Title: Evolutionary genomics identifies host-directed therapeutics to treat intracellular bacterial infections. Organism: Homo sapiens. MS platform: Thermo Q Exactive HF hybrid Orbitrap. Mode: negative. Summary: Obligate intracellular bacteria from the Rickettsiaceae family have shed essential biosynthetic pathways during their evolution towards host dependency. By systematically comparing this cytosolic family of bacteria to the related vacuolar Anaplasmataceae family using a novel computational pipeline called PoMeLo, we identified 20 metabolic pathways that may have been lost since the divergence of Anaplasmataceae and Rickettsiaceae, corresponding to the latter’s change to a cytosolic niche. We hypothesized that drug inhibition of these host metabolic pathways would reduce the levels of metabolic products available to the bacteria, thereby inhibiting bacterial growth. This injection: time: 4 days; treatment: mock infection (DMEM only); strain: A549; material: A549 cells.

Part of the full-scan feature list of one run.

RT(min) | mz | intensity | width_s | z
3.42 | 594.4152 | 5.8e5 | 3 | 1
3.42 | 562.3520 | 5.3e5 | 3 | 1
3.42 | 580.3995 | 4.4e5 | 3 | 1
3.42 | 423.3848 | 4.3e5 | 3 | 1
3.44 | 778.5614 | 3.3e5 | 3 | 1
3.44 | 764.5469 | 2.2e5 | 3 | 1
3.44 | 321.2799 | 1.1e6 | 3 | 1
3.44 | 701.2541 | 2.1e5 | 4 | -
3.45 | 560.3725 | 4.6e5 | 3 | 1
3.45 | 460.3466 | 3.6e5 | 3 | 1
3.45 | 792.5410 | 3.2e5 | 3 | 1
3.46 | 806.5572 | 4.8e5 | 3 | 1
3.46 | 680.2685 | 4.1e5 | 2 | -
3.46 | 443.3380 | 3.5e5 | 6 | -
3.46 | 582.4158 | 3.3e5 | 2 | 1
3.46 | 743.2644 | 2.6e5 | 2 | 1
3.46 | 559.3479 | 2.1e5 | 14 | -
3.47 | 596.4308 | 5.4e5 | 3 | 1
3.47 | 534.1931 | 3.0e5 | 2 | -
3.47 | 429.3225 | 2.1e5 | 3 | -
3.47 | 486.3627 | 1.8e5 | 2 | -
3.48 | 403.3064 | 1.7e6 | 3 | 1
3.48 | 477.3588 | 1.4e6 | 3 | 1
3.48 | 393.2771 | 1.3e6 | 2 | 1
3.48 | 641.5732 | 1.3e6 | 2 | 1
3.48 | 528.3909 | 7.3e5 | 3 | -
3.48 | 776.5097 | 5.7e5 | 6 | 1
3.48 | 313.0785 | 5.1e5 | 2 | -
3.48 | 400.3066 | 4.9e5 | 2 | -
3.48 | 463.3439 | 4.0e5 | 3 | -
3.48 | 490.3573 | 4.0e5 | 2 | -
3.48 | 422.2941 | 2.0e5 | 4 | -
3.49 | 701.6108 | 6.8e5 | 2 | 1
3.49 | 899.5312 | 4.1e5 | 4 | -
3.49 | 292.1919 | 3.3e5 | 4 | -
3.49 | 287.9944 | 2.9e5 | 5 | -
3.49 | 717.2489 | 2.7e5 | 3 | -
3.49 | 457.2286 | 2.1e5 | 4 | -
3.49 | 265.1481 | 1.4e6 | 4 | -
3.49 | 574.3497 | 1.3e6 | 3 | 1
3.49 | 589.5183 | 1.3e6 | 3 | 1
3.49 | 729.6265 | 1.1e6 | 3 | 1
3.49 | 311.1687 | 1.1e6 | 5 | 1
3.49 | 671.5216 | 1.0e6 | 3 | 1
3.49 | 687.5795 | 9.6e5 | 3 | 1
3.49 | 433.2549 | 9.1e5 | 4 | -
3.49 | 329.2700 | 7.7e5 | 3 | -
3.49 | 383.1895 | 7.7e5 | 3 | -
3.49 | 560.3335 | 7.1e5 | 3 | -
3.49 | 358.1511 | 6.9e5 | 4 | -
3.49 | 586.3273 | 6.0e5 | 4 | 1
3.49 | 236.1051 | 6.0e5 | 4 | -
3.49 | 753.5240 | 5.8e5 | 3 | -
3.49 | 481.3312 | 5.6e5 | 5 | 1
3.49 | 419.3197 | 5.3e5 | 44 | -
3.49 | 507.3744 | 5.0e5 | 4 | -
3.49 | 512.2447 | 4.6e5 | 3 | -
3.49 | 301.7879 | 4.5e5 | 3 | -
3.49 | 298.1297 | 4.4e5 | 5 | -
3.49 | 397.3322 | 4.4e5 | 3 | -
3.49 | 309.1729 | 4.3e5 | 4 | -
3.49 | 344.1355 | 4.1e5 | 4 | -
3.49 | 634.3460 | 3.9e5 | 37 | -
3.49 | 465.3247 | 3.8e5 | 3 | -
3.49 | 902.5489 | 3.4e5 | 3 | -
3.49 | 577.3242 | 3.3e5 | 4 | -
3.49 | 544.2800 | 3.1e5 | 5 | -
3.49 | 880.6037 | 3.0e5 | 3 | -
3.49 | 244.0646 | 3.0e5 | 3 | -
3.49 | 656.3540 | 2.8e5 | 3 | -
3.49 | 798.5996 | 2.6e5 | 2 | -
3.49 | 576.4638 | 2.5e5 | 1 | -
3.49 | 379.2683 | 2.4e5 | 3 | -
3.49 | 501.3724 | 2.4e5 | 3 | -
3.49 | 311.2957 | 2.4e5 | 4 | -
3.49 | 355.1874 | 2.3e5 | 2 | -
3.49 | 589.3348 | 2.1e5 | 5 | -
3.49 | 353.2003 | 1.8e5 | 6 | -
3.50 | 490.3211 | 1.6e6 | 2 | -
3.50 | 351.2515 | 1.6e6 | 3 | -
3.50 | 359.2956 | 1.4e6 | 3 | -
3.50 | 379.2522 | 1.0e6 | 3 | -
3.50 | 675.3907 | 9.6e5 | 5 | -
3.50 | 325.1843 | 8.5e5 | 8 | -
3.50 | 433.3355 | 7.3e5 | 5 | 1
3.50 | 529.2736 | 7.3e5 | 3 | -
3.50 | 339.1999 | 6.1e5 | 5 | -
3.50 | 441.2534 | 5.6e5 | 3 | -
3.50 | 561.3039 | 4.9e5 | 5 | 1
3.50 | 352.2128 | 4.9e5 | 3 | -
3.50 | 284.6048 | 4.4e5 | 2 | -
3.50 | 281.9330 | 4.0e5 | 2 | -
3.50 | 445.3539 | 4.0e5 | 3 | -
3.50 | 472.2405 | 3.9e5 | 28 | -
3.50 | 826.5257 | 3.7e5 | 3 | -
3.50 | 657.5062 | 3.6e5 | 3 | -
3.50 | 648.3716 | 3.2e5 | 5 | -
3.50 | 617.3663 | 2.7e5 | 5 | -
3.50 | 316.1039 | 2.6e5 | 4 | -
3.50 | 467.3048 | 2.3e5 | 5 | -
